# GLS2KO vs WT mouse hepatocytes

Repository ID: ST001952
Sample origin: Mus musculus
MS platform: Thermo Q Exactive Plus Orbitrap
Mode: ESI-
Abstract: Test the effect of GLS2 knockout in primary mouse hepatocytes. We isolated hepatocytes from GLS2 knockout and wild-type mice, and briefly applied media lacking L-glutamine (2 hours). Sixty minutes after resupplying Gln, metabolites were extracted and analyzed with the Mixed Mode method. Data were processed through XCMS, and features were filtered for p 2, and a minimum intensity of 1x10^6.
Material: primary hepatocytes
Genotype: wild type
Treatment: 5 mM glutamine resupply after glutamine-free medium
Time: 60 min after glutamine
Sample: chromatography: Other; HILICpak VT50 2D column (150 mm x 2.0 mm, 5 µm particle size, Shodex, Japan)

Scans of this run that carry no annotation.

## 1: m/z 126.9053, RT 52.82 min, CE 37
(126.905, 999)

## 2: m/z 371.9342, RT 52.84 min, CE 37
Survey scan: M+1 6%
(126.905, 999)

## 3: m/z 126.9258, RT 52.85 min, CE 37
(126.905, 999), (127.052, 7)

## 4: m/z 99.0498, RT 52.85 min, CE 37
(82.954, 999), (99.048, 210)

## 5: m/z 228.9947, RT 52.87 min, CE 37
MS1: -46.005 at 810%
(85.029, 999), (156.579, 959), (96.438, 957), (50.605, 905), (148.382, 904), (142.431, 902), (141.916, 877), (57.122, 875), (75.832, 871), (133.224, 865), (122.508, 742)

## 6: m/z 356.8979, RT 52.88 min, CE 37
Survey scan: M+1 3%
(126.905, 999)

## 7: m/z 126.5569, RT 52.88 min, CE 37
(126.905, 999), (127.050, 5)

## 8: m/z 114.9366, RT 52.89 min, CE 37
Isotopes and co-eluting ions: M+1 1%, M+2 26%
(114.937, 999), (71.989, 36), (71.014, 26), (88.877, 20)

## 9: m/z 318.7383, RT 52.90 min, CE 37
(318.738, 999), (126.905, 370), (97.037, 50), (98.902, 43), (310.120, 41), (102.864, 38), (95.017, 35), (101.094, 35), (60.957, 33)

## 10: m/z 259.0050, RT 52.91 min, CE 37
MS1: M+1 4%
(75.009, 999), (112.986, 445), (182.989, 135), (68.996, 126), (171.820, 109)

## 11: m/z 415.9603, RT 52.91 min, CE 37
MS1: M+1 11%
(126.905, 999)

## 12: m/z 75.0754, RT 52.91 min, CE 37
(72.993, 999)

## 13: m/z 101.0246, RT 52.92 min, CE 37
(84.951, 999)

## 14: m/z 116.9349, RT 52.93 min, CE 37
(116.935, 999), (73.030, 380), (99.926, 62)

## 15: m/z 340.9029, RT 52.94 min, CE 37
(126.905, 999), (71.191, 290), (97.389, 65), (79.322, 54), (71.538, 48), (60.293, 45)

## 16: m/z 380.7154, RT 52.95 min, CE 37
(126.905, 999), (380.716, 120)

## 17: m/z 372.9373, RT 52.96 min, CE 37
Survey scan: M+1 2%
(126.905, 999)

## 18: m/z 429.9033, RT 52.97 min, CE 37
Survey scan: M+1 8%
(126.905, 999), (199.388, 32)

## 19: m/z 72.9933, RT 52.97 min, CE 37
(72.993, 999), (68.457, 243)

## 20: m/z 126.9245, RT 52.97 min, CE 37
(126.905, 999), (127.051, 8)

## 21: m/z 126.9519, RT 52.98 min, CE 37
(126.905, 999)

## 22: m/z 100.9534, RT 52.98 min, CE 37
(84.951, 999)

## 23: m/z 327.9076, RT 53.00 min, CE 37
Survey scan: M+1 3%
(126.905, 999)

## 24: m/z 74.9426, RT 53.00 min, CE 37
(72.993, 999)

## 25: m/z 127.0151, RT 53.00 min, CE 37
(126.905, 999)

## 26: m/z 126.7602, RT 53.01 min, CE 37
(126.905, 999)

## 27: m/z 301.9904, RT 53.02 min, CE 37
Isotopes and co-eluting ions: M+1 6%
(126.905, 999), (102.056, 38)

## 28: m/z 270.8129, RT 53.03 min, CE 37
(126.905, 999)

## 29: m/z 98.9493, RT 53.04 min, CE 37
(98.949, 999), (82.954, 43)

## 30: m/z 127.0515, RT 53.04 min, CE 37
(126.905, 999)

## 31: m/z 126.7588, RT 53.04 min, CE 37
(126.905, 999)

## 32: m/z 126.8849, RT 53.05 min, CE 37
(126.905, 999)

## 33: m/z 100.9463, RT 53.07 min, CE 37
(100.946, 999), (84.951, 39)

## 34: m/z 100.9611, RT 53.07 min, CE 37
(84.951, 999)

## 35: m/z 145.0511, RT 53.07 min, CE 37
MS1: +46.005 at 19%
(111.219, 999), (77.985, 976), (131.403, 961), (50.362, 959), (127.778, 913)

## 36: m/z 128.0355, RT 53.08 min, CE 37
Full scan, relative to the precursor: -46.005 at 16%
(128.036, 999), (71.750, 379), (71.746, 285), (114.200, 211), (50.848, 201), (66.777, 197), (77.132, 195), (105.250, 188), (112.240, 181), (60.928, 178), (91.391, 177), (97.141, 172)

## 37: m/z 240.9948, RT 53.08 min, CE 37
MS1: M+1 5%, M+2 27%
(75.009, 999), (199.538, 61), (66.509, 60), (83.856, 57), (56.641, 57), (173.903, 55), (153.371, 54), (214.423, 50), (57.640, 50), (83.253, 48)

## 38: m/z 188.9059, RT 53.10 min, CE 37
(72.416, 999), (87.159, 718), (131.418, 690), (84.853, 678), (74.080, 630), (113.746, 620), (137.519, 609), (82.341, 600)

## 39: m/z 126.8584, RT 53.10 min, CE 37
(126.905, 999)

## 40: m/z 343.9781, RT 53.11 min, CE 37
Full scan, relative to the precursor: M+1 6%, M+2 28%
(98.949, 999), (71.349, 125), (126.906, 33)

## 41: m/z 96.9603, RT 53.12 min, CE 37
(96.960, 999), (70.514, 225), (70.519, 140), (75.605, 34), (79.957, 32), (61.644, 30)

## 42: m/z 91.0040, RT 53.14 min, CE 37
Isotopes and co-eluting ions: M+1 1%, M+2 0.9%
(71.055, 999), (67.466, 207), (66.645, 200), (50.935, 179)

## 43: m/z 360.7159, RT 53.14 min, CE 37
(360.716, 999), (126.905, 853), (71.855, 68), (71.858, 40), (112.479, 36), (152.640, 35), (168.681, 33), (110.861, 33), (66.656, 31)

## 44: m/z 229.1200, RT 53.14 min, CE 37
(101.923, 999), (85.030, 998), (229.120, 991), (93.864, 775), (109.075, 670), (121.979, 618)

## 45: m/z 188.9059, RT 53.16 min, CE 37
(174.891, 999), (152.498, 147), (78.487, 144), (57.246, 141), (56.686, 127)

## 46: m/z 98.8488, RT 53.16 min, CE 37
(82.954, 999)

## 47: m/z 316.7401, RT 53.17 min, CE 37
(316.740, 999), (126.905, 190), (71.050, 138), (213.855, 25), (267.218, 23), (204.044, 22), (77.040, 21)

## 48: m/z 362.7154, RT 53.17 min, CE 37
(362.716, 999), (126.905, 855), (72.430, 81), (60.452, 52), (143.740, 48), (82.953, 41), (86.255, 40)

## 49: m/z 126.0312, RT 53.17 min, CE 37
(77.163, 999), (88.377, 968), (56.728, 922), (99.620, 863), (80.118, 820), (73.514, 812)

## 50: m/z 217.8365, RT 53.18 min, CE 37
(217.837, 999), (126.905, 684), (111.962, 45), (209.150, 42)

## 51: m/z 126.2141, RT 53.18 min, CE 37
(126.213, 999), (109.571, 580), (72.247, 567), (51.991, 522), (52.864, 503), (85.854, 499), (58.775, 492)

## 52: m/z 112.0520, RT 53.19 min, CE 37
(112.052, 999), (109.529, 137), (71.362, 129), (75.173, 120), (58.654, 114), (65.862, 109)

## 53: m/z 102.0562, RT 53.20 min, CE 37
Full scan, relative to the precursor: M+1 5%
(102.056, 999), (84.750, 485), (84.597, 453), (58.629, 450), (67.752, 446), (51.658, 349)

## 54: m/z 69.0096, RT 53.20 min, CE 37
(69.010, 999), (65.422, 840), (66.912, 815), (62.632, 724), (50.369, 705), (57.147, 685)

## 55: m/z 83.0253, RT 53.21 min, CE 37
(83.025, 999), (71.116, 188), (71.112, 88), (63.824, 45), (72.435, 44), (61.448, 42)

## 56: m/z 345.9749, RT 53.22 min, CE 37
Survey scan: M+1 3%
(100.946, 999), (115.515, 88), (182.796, 87), (108.743, 81)

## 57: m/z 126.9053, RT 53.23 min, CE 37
(126.905, 999)

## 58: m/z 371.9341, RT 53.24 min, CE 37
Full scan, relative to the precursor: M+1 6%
(126.905, 999)

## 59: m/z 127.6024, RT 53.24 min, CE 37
(78.234, 999), (101.690, 999), (88.047, 977), (81.216, 924)

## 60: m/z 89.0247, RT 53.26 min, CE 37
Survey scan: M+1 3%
(89.025, 999), (72.524, 749), (53.068, 492), (66.918, 484)

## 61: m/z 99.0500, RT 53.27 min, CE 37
(82.954, 999), (99.048, 133)

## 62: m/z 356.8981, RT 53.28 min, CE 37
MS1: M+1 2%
(126.905, 999), (70.873, 42)

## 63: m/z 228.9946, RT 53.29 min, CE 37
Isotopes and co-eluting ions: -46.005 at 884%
(110.498, 999), (52.842, 984), (107.727, 946), (148.570, 945)

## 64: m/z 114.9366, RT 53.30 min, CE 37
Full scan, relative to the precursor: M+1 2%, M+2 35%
(114.937, 999), (71.636, 40), (71.640, 37), (110.155, 21), (57.390, 19), (55.670, 17)

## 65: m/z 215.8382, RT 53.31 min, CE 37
(215.838, 999), (126.905, 576), (71.607, 73)

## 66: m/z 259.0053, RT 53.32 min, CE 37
(75.009, 999), (112.986, 281), (182.989, 265), (52.039, 186)

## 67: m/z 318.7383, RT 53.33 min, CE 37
(318.739, 999), (126.905, 306), (182.261, 51), (100.549, 45), (84.138, 44), (60.411, 40), (59.528, 39)

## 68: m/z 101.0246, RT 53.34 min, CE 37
(84.951, 999)

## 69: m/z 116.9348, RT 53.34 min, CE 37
(116.935, 999), (73.030, 246), (72.063, 38)

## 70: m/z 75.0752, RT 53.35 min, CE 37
(72.993, 999)

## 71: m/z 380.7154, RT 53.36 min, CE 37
(126.905, 999), (380.716, 135)

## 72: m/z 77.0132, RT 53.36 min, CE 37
(77.013, 999), (53.107, 253), (59.699, 218), (60.010, 214)

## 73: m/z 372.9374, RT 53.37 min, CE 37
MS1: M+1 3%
(126.905, 999), (70.822, 74)

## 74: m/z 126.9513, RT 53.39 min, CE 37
(126.905, 999), (127.050, 8)

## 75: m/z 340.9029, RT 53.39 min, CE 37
(126.905, 999), (208.458, 78), (122.479, 77)

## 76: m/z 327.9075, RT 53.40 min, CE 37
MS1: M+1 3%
(126.905, 999)

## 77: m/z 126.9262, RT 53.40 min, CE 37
(126.905, 999), (127.049, 6)

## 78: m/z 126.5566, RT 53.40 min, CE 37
(126.905, 999), (127.050, 7)

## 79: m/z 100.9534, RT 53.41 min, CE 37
(84.951, 999)

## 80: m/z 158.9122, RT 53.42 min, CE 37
(158.912, 999), (126.332, 122), (78.089, 107)

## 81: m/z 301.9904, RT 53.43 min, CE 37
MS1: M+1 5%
(126.905, 999), (102.056, 35)

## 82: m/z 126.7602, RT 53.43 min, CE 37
(126.905, 999), (127.049, 5)

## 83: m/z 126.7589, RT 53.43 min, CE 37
(126.905, 999), (127.050, 8)

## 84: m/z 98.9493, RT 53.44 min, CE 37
(98.949, 999), (82.954, 43)

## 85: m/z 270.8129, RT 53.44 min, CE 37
(126.905, 999)

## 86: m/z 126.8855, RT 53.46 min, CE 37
(126.905, 999)

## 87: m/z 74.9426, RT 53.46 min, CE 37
(72.993, 999)

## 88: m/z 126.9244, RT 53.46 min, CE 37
(126.905, 999), (127.052, 6)

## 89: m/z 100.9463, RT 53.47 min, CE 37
(100.946, 999), (84.951, 46)

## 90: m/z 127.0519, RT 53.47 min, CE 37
(126.905, 999), (127.050, 8)

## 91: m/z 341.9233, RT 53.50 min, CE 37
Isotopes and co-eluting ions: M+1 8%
(126.905, 999), (72.393, 41)
